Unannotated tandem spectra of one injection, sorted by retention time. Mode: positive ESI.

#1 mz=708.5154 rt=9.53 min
(127.0728 10.3) / (327.0900 21.6) / (383.1434 7.2) / (384.1469 10.9) / (385.1553 12.7) / (439.1936 16.8) / (440.2281 15.9) / (495.2635 98.2) / (496.2721 12.3) / (497.2619 11.6) / (551.3264 56.2) / (552.3281 4.7) / (553.3318 8.3) / (607.3993 47.7) / (607.5213 3.4) / (608.3871 16.5) / (649.6432 6.5) / (663.4268 19.2) / (663.4526 26.4) / (664.4495 25.5) / (665.4462 12.7) / (665.4716 12.3) / (665.5293 8.5) / (706.4639 19.2) / (708.5134 100.0)

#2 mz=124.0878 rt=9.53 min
(123.0909 21.9) / (123.9610 10.3) / (124.0896 100.0)

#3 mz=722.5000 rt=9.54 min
(213.1610 4.5) / (251.0502 15.2) / (279.0800 4.9) / (329.0859 3.5) / (351.1730 6.2) / (353.1126 4.2) / (363.2393 4.9) / (383.0846 4.8) / (383.1429 18.9) / (389.2454 7.1) / (405.7312 3.9) / (439.2075 26.5) / (440.2086 14.6) / (441.2169 3.7) / (475.2769 5.6) / (495.2836 14.8) / (496.2735 10.8) / (497.2818 7.4) / (499.1849 8.4) / (551.3234 30.2) / (552.2745 4.0) / (552.3377 29.2) / (604.4240 7.0) / (607.3978 39.9) / (608.3955 7.4) / (609.3915 4.1) / (609.4324 4.6) / (662.3781 4.2) / (663.4543 100.0) / (663.7899 5.3) / (664.4609 37.6) / (665.4527 7.8) / (666.5035 6.4) / (685.4601 10.6) / (686.8669 4.4) / (722.5016 6.4)

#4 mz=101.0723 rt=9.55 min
(83.0829 12.1) / (101.0710 100.0)

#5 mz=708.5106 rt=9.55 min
(197.0746 19.9) / (279.3411 14.1) / (310.3221 13.1) / (327.0845 60.2) / (328.0861 19.3) / (373.0645 13.9) / (373.0978 10.5) / (383.1549 8.5) / (384.1512 15.3) / (439.2015 10.5) / (440.2050 13.3) / (447.2309 10.7) / (495.2712 15.3) / (496.2681 10.5) / (497.2542 11.5) / (551.3321 43.3) / (552.3287 23.1) / (552.3843 18.3) / (607.3972 10.1) / (608.3930 3.4) / (609.4062 19.5) / (651.4013 9.9) / (663.4596 36.8) / (664.4526 41.8) / (705.5753 11.7) / (706.5245 11.1) / (706.6983 14.9) / (708.5122 100.0)

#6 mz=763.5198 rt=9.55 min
(101.0735 100.0) / (147.1148 18.7) / (183.9328 25.1) / (184.0773 14.8) / (185.0810 13.4) / (185.1086 34.6) / (186.0662 26.1) / (196.1517 51.6) / (254.0492 38.9) / (281.0549 8.1) / (339.1775 30.0) / (393.1893 19.4) / (465.3784 12.7) / (496.8230 14.8) / (551.3685 14.8) / (700.6759 25.4) / (708.4907 20.1) / (729.5078 27.2) / (760.6324 44.5) / (761.4600 10.2) / (761.5179 12.4) / (761.5873 32.2) / (763.5213 16.6)

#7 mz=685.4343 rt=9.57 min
(117.9553 1.1) / (328.0936 2.0) / (347.1216 1.4) / (440.1931 1.8) / (508.8835 1.5) / (554.3292 0.9) / (587.0309 3.1) / (665.4696 1.7) / (672.8362 0.9) / (673.1008 0.7) / (676.7925 0.7) / (681.1346 2.0) / (682.5946 1.4) / (685.4290 100.0)

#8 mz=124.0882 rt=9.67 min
(83.0607 3.7) / (124.0864 100.0)

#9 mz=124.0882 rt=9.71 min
(124.0367 4.4) / (124.0877 100.0)

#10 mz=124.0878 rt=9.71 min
(101.9922 0.8) / (124.0874 100.0)

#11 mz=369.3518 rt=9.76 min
(129.0548 24.5) / (135.1118 20.9) / (136.1252 16.8) / (165.1701 20.7) / (175.1381 15.0) / (205.1228 23.5) / (215.1871 17.1) / (217.1944 18.9) / (217.2178 19.6) / (243.1937 14.0) / (257.2192 12.4) / (261.2582 17.3) / (294.1191 18.6) / (311.1411 26.1) / (366.9333 12.7) / (369.3508 100.0)

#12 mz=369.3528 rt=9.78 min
(135.1174 18.9) / (165.1637 22.3) / (173.0184 11.4) / (176.1466 10.4) / (189.1566 15.6) / (201.1449 17.6) / (314.2915 4.5) / (353.2050 13.6) / (367.1232 16.6) / (369.3485 100.0)

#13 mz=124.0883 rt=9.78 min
(123.0917 18.2) / (123.9656 7.3) / (124.0878 100.0)

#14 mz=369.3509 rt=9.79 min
(109.1007 44.3) / (111.1176 16.4) / (147.1178 62.8) / (147.1455 74.3) / (161.1328 67.1) / (177.0879 49.3) / (181.0846 52.1) / (191.0996 27.9) / (203.1950 42.1) / (223.0926 94.2) / (233.2228 100.0) / (243.2108 28.6) / (249.8035 19.3) / (273.2513 41.4) / (335.1982 44.3) / (352.2355 65.0)

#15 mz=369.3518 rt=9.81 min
(110.1034 4.1) / (162.1366 12.3) / (163.1546 8.9) / (234.2331 7.6) / (243.2190 13.4) / (258.2307 11.7) / (259.2379 8.7) / (299.2794 6.7) / (307.1978 3.4) / (312.2516 9.4) / (367.3378 12.5) / (369.3511 100.0)

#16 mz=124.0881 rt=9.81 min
(122.9274 3.0) / (123.0948 19.9) / (123.9647 6.2) / (124.0360 2.5) / (124.0889 100.0) / (124.1145 4.3)

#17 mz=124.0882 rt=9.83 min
(123.0896 16.1) / (123.9645 5.0) / (124.0391 2.9) / (124.0878 100.0) / (124.1539 0.6)

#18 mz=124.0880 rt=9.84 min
(105.9540 4.3) / (124.0879 100.0)

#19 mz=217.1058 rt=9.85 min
(125.0919 15.4) / (133.9307 17.5) / (161.0597 12.5) / (173.9883 62.4) / (217.1022 100.0)

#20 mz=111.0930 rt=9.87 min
(110.0702 12.7) / (111.0555 22.4) / (111.0744 19.0) / (111.0921 100.0)

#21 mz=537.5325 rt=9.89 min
(281.2942 41.9) / (282.2762 100.0) / (283.2373 7.9) / (283.2780 40.9) / (299.3054 16.5) / (301.1111 11.7) / (310.3264 15.5) / (405.1833 11.0) / (451.2628 19.2) / (533.6555 7.9) / (535.3313 29.9) / (537.5292 90.4)

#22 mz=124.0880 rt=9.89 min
(105.9518 3.1) / (124.0871 100.0)

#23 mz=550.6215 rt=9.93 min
(298.3450 19.7) / (481.2917 7.7) / (511.9720 6.7) / (548.3009 4.0) / (548.3474 6.6) / (550.6268 100.0)

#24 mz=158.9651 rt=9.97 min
(89.9401 21.0) / (96.9750 31.1) / (97.9642 18.4) / (99.9320 24.6) / (102.9476 24.6) / (117.9587 38.5) / (126.9702 15.9) / (140.9642 65.4) / (141.9578 100.0) / (142.9804 21.0) / (148.1048 8.1) / (148.9654 64.1) / (158.9668 22.0)

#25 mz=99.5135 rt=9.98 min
(78.0044 6.6) / (79.0051 6.2) / (79.0194 5.0) / (79.9921 4.8) / (87.0067 20.5) / (88.0049 70.2) / (89.0064 12.8) / (90.0013 4.4) / (91.0105 3.6) / (92.9545 3.4) / (96.0124 4.0) / (97.0118 100.0) / (97.9555 7.2) / (98.0103 21.7)

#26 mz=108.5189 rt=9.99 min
(75.9527 6.0) / (82.9977 44.1) / (86.0110 35.4) / (87.0068 45.8) / (91.9408 13.0) / (98.0190 100.0) / (100.0186 34.4)

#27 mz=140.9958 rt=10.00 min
(90.9447 27.9) / (96.9709 32.3) / (96.9857 21.9) / (97.9685 51.4) / (106.9384 31.2) / (107.9548 36.1) / (112.9686 56.3) / (113.9670 27.9) / (114.9555 38.2) / (115.9672 39.4) / (117.0147 41.5) / (119.0272 44.3) / (125.9644 35.0) / (126.9689 43.2) / (131.9729 79.2) / (132.9686 100.0) / (140.9950 89.6)

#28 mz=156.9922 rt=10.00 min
(98.0598 26.2) / (115.9641 100.0) / (126.9670 38.1) / (133.9752 67.5) / (146.9753 46.0)

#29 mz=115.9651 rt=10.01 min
(92.9482 13.8) / (100.9486 5.1) / (115.9649 100.0)

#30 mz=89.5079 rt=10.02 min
(79.0024 5.1) / (79.0203 29.4) / (87.0045 100.0)

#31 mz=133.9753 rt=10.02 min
(83.9304 29.7) / (92.0026 5.2) / (101.0127 64.3) / (113.9654 31.7) / (114.9674 79.1) / (115.9631 100.0) / (116.9500 34.5) / (116.9663 34.5) / (125.9549 36.5) / (126.9691 24.1) / (133.9726 82.7)

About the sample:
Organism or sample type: Homo sapiens
Mass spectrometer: maXis
Study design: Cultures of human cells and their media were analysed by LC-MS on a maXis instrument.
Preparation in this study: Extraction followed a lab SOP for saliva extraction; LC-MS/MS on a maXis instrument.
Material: cell culture
Method: maXis
Title: Human cell cultures
